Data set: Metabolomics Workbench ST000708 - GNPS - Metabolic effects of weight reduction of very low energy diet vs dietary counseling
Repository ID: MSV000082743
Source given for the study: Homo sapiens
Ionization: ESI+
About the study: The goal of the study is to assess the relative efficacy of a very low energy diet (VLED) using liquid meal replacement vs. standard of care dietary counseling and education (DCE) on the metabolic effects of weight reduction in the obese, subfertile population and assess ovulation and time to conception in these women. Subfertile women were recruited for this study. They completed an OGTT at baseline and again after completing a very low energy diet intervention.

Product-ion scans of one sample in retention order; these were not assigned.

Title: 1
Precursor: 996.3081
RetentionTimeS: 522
mass_to_charge: [223.0612, 266.9932, 281.0506, 341.0179, 355.0699, 371.1010, 429.0893, 445.1198, 503.1156, 519.1394, 913.4762, 979.6867, 979.7530, 996.3094]
h: [7, 17, 33, 55, 154, 213, 94, 129, 21, 25, 9, 7, 7, 1000]

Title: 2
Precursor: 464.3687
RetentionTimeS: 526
mass_to_charge: [74.0980, 147.0675, 149.0237, 207.0309, 326.9835, 341.0200, 342.0226, 343.0119, 381.1901, 429.0870, 431.0833, 447.1205, 447.3512, 464.3739]
h: [550, 93, 87, 76, 99, 160, 104, 435, 66, 160, 390, 691, 107, 1000]

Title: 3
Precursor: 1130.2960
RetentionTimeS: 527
mass_to_charge: [266.9975, 281.0471, 297.0804, 341.0168, 355.0680, 371.1004, 415.0314, 429.0895, 445.1192, 503.1053, 519.1230, 519.1511, 593.1591, 1130.2974]
h: [11, 25, 6, 31, 97, 133, 7, 70, 101, 26, 11, 12, 15, 1000]

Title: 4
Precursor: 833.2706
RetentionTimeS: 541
mass_to_charge: [221.0840, 281.0510, 282.0513, 341.0184, 342.0179, 355.0702, 356.0711, 415.0356, 416.0379, 429.0892, 430.0897, 503.1058, 504.1075, 578.1263]
h: [231, 399, 220, 133, 97, 1000, 793, 105, 96, 153, 168, 127, 202, 104]

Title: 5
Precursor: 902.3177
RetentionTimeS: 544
mass_to_charge: [88.1128, 555.1821, 680.6226, 780.6721, 842.4202, 842.4673, 842.4846, 842.5103, 893.0947, 902.3181]
h: [175, 16, 6, 19, 27, 20, 7, 67, 27, 1000]

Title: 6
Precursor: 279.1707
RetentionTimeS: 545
mass_to_charge: [54.9882, 98.9759, 121.0274, 149.0228, 158.9964, 159.0326, 167.0337, 171.0331, 173.0516, 201.0461, 205.0857, 219.0175, 219.0532, 219.0895]
h: [22, 1000, 36, 997, 391, 686, 21, 15, 39, 411, 100, 25, 171, 192]

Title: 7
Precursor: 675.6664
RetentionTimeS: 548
mass_to_charge: [360.3518, 640.6285, 658.6370, 675.6648]
h: [197, 1000, 23, 135]

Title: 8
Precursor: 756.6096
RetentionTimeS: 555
mass_to_charge: [337.2416, 360.3502, 397.2925, 416.3069, 636.5426, 696.5856, 754.1927, 756.6066]
h: [208, 5, 23, 11, 6, 356, 6, 1000]

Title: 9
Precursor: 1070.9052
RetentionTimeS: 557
mass_to_charge: [301.1391, 413.2650, 414.2737, 679.6138, 680.6171, 1070.8964]
h: [10, 853, 11, 11, 1000, 828]

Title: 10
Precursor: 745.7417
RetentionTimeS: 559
mass_to_charge: [88.0806, 88.1123, 222.0748, 667.8687, 679.6125, 685.6216, 727.7100, 745.7443]
h: [64, 388, 30, 70, 18, 71, 18, 1000]

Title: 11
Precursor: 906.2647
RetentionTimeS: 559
mass_to_charge: [147.0653, 207.0325, 221.0842, 266.9983, 281.0497, 295.1021, 341.0184, 355.0698, 400.9840, 415.0359, 429.0887, 503.1055, 889.2335, 906.2598]
h: [7, 10, 30, 8, 40, 10, 48, 119, 9, 11, 175, 16, 14, 1000]

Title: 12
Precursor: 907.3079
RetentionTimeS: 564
mass_to_charge: [207.0318, 221.0838, 222.0855, 281.0507, 282.0520, 295.1035, 341.0181, 342.0189, 355.0703, 356.0708, 429.0889, 430.0900, 504.1086, 890.2347]
h: [83, 258, 90, 285, 133, 86, 332, 199, 758, 522, 1000, 931, 96, 143]

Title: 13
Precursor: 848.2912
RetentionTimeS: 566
mass_to_charge: [207.0326, 221.0825, 222.0839, 223.0815, 281.0515, 295.1039, 296.1015, 297.1025, 369.1229, 370.1212, 371.1193, 690.5382, 831.2683, 848.2941]
h: [31, 114, 28, 33, 41, 66, 32, 39, 72, 40, 60, 19, 19, 1000]

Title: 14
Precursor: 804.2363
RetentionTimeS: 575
mass_to_charge: [223.0634, 267.0013, 281.0518, 297.0819, 341.0197, 355.0698, 371.1034, 413.2675, 414.2695, 429.0865, 445.1198, 499.6834, 744.6204, 804.2371]
h: [222, 178, 487, 199, 332, 1000, 900, 717, 669, 408, 359, 142, 138, 830]

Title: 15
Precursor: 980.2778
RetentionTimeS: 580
mass_to_charge: [207.0313, 221.0839, 281.0512, 295.1028, 341.0173, 355.0704, 369.1222, 415.0378, 429.0895, 503.1084, 963.2498, 963.7319, 977.1507, 980.2791]
h: [17, 45, 105, 20, 57, 106, 13, 29, 162, 135, 30, 14, 11, 1000]

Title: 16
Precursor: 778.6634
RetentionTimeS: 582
mass_to_charge: [193.0150, 209.0110, 221.0473, 237.0398, 461.2931, 473.3306, 489.3226, 491.3424, 713.5709, 725.6097, 731.5822, 743.6168, 761.6306, 778.6580]
h: [38, 29, 188, 39, 66, 295, 34, 37, 32, 96, 36, 1000, 117, 752]

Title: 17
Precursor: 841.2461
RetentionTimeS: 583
mass_to_charge: [207.0321, 223.0635, 266.9988, 281.0511, 297.0826, 341.0165, 355.0699, 356.0690, 371.1003, 372.1016, 429.0875, 445.1192, 503.1059, 841.2446]
h: [84, 177, 191, 404, 147, 303, 1000, 89, 872, 80, 417, 421, 145, 969]

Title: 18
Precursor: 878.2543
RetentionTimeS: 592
mass_to_charge: [207.0304, 223.0636, 266.9978, 281.0503, 297.0822, 341.0180, 355.0691, 356.0703, 371.1013, 372.1008, 429.0885, 445.1177, 503.1079, 878.2514]
h: [63, 125, 131, 347, 130, 294, 859, 64, 818, 59, 367, 350, 113, 1000]

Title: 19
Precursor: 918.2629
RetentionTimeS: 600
mass_to_charge: [281.0518, 341.0194, 355.0688, 356.0711, 357.0677, 371.0994, 372.1026, 373.0988, 429.0889, 431.0858, 445.1203, 446.1218, 447.1167, 918.2623]
h: [107, 84, 261, 160, 161, 217, 142, 154, 91, 96, 90, 65, 80, 1000]

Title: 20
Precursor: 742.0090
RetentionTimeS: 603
mass_to_charge: [576.8491, 577.8525, 659.9301, 739.6500, 742.0076]
h: [10, 248, 115, 6, 1000]

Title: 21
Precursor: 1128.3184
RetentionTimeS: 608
mass_to_charge: [207.0317, 221.0838, 281.0507, 295.1027, 341.0179, 355.0699, 369.1212, 415.0359, 429.0887, 503.1064, 577.1236, 1111.2911, 1124.7079, 1128.3151]
h: [11, 40, 53, 21, 31, 128, 15, 14, 143, 55, 18, 49, 11, 1000]

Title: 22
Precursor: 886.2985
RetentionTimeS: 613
mass_to_charge: [580.8289, 581.8353, 582.8398, 612.8850, 613.8906, 614.8962, 883.4646, 886.2961]
h: [45, 534, 49, 23, 296, 24, 7, 1000]

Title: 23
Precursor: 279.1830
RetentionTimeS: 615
mass_to_charge: [54.9882, 98.9759, 121.0295, 149.0224, 158.0134, 158.9960, 159.0323, 167.0339, 171.0333, 173.0514, 201.0457, 205.0862, 219.0533, 219.0898]
h: [17, 812, 36, 1000, 17, 289, 539, 24, 15, 30, 318, 89, 133, 164]

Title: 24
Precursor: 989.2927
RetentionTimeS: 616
mass_to_charge: [221.0805, 223.0681, 266.9984, 281.0494, 297.0854, 341.0198, 355.0707, 371.1020, 429.0905, 445.1138, 503.1129, 519.1469, 907.2986, 989.2832]
h: [55, 50, 88, 176, 60, 149, 469, 513, 248, 245, 88, 63, 198, 1000]

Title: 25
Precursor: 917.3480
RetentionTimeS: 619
mass_to_charge: [611.8803, 612.8865, 613.8925, 614.8964, 914.4172, 917.3480]
h: [43, 546, 305, 23, 7, 1000]

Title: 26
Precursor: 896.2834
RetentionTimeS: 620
mass_to_charge: [591.8262, 592.8342, 593.8356, 594.8484, 595.8509, 596.8458, 597.8599, 607.8588, 608.8477, 608.8714, 609.8661, 610.8735, 611.8710, 896.2824]
h: [104, 120, 95, 97, 50, 47, 23, 75, 38, 33, 73, 56, 32, 1000]

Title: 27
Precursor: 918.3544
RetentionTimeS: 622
mass_to_charge: [611.9330, 612.8847, 613.8902, 614.8959, 915.4191, 918.3494]
h: [10, 115, 766, 115, 14, 1000]

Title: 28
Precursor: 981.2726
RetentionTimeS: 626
mass_to_charge: [88.1124, 281.0526, 342.0164, 355.0666, 504.1208, 613.8804, 921.2634, 921.3073, 922.3049, 923.3111, 923.3797, 964.7477, 978.1165, 981.2668]
h: [26, 6, 8, 11, 9, 8, 6, 29, 38, 344, 11, 11, 6, 1000]

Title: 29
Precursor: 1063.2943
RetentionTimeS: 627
mass_to_charge: [266.9994, 281.0496, 297.0827, 341.0150, 355.0703, 371.1008, 429.0891, 445.1198, 920.3243, 921.2900, 923.3149, 1003.2718, 1003.3157, 1063.3026]
h: [53, 93, 56, 95, 299, 230, 212, 184, 51, 126, 92, 374, 84, 1000]

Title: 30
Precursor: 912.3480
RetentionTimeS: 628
mass_to_charge: [606.8473, 607.8535, 608.8605, 609.8667, 610.8731, 611.8788, 612.8873, 613.8931]
h: [67, 847, 1000, 858, 626, 459, 309, 99]
